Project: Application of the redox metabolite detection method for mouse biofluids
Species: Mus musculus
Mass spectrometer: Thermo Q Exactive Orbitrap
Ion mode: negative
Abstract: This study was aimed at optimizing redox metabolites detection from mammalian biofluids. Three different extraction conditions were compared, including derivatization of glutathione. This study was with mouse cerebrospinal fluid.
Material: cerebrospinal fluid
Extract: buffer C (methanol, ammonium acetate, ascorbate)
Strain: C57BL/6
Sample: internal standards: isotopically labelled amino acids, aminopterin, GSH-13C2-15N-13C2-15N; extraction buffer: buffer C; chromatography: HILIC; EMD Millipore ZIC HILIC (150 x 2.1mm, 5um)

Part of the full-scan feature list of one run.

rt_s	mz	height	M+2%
296	174.099	8.7e5	-
297	143.108	7.3e5	-
302	115.076	3.9e5	-
303	89.024	1.0e7	-
306	94.981	3.1e6	-
308	91.022	9.1e5	-
308	121.030	3.3e5	-
312	89.024	2.1e7	-
315	135.971	9.6e5	-
317	135.031	2.9e5	-
318	94.981	2.8e6	-
318	90.028	6.9e5	-
320	91.022	7.7e5	-
321	89.024	2.1e7	-
324	147.030	5.2e5	-
327	137.104	4.0e5	-
329	191.020	1.5e6	-
333	89.024	2.0e7	2
338	137.105	5.9e5	-
338	115.076	3.7e5	-
344	190.036	1.2e6	-
345	187.042	2.6e6	-
345	186.046	6.0e5	-
345	91.022	3.2e5	-
348	89.025	1.7e7	-
348	173.009	2.7e6	-
353	85.030	3.6e5	-
354	111.009	7.8e5	-
357	89.025	1.1e7	-
362	137.105	4.7e5	-
362	267.074	2.7e5	-
364	226.997	3.9e5	-
365	135.971	1.1e6	-
365	130.023	2.9e5	-
366	254.016	1.8e6	-
367	347.026	1.0e6	4
367	85.030	6.1e5	-
368	129.020	5.5e6	-
368	233.031	1.2e6	-
368	112.988	7.0e5	-
370	102.020	2.9e5	-
371	99.009	8.0e5	-
371	115.077	3.9e5	-
371	236.005	3.7e5	-
373	147.030	1.5e6	-
373	111.009	1.3e6	-
373	142.999	1.3e6	2
373	101.024	3.1e5	-
374	145.014	6.1e5	-
377	174.013	5.4e5	-
378	365.037	1.3e6	-
379	190.036	2.1e6	-
382	173.009	8.6e6	-
383	111.009	1.2e6	-
383	128.036	1.0e6	-
385	145.015	4.4e5	-
385	153.067	3.3e5	-
386	172.026	1.7e6	-
386	94.981	1.5e6	-
386	101.025	1.1e6	-
386	394.966	5.2e5	-
386	91.022	3.7e5	-
386	87.009	3.4e5	-
388	142.015	5.0e5	-
389	124.992	1.3e7	5
389	101.025	1.6e6	-
389	317.019	1.3e6	3
389	115.077	3.8e5	-
391	172.026	4.2e6	1
391	119.035	9.7e5	-
391	143.108	7.5e5	-
392	71.014	2.7e5	-
395	161.010	4.7e5	-
398	94.981	2.7e6	-
400	91.022	8.4e5	-
400	394.966	3.4e5	-
401	163.062	9.4e5	7
401	99.009	5.6e5	-
401	121.030	3.4e5	-
403	75.009	7.0e5	-
403	85.030	6.5e5	-
406	115.004	3.4e5	-
406	129.016	3.3e5	-
406	220.179	2.7e5	-
407	392.038	6.0e5	-
407	191.021	2.1e7	1
407	129.020	1.5e7	1
407	94.981	2.8e6	-
407	85.030	8.3e5	-
407	405.031	6.9e5	5
407	135.030	2.7e5	-
408	383.049	4.7e6	3
408	390.039	1.2e6	-
409	391.035	4.9e6	-
409	294.995	2.9e5	-
410	75.009	6.4e5	-
410	199.171	4.0e5	-
412	115.005	6.1e5	-
415	99.009	4.4e5	-
416	215.069	5.9e5	-
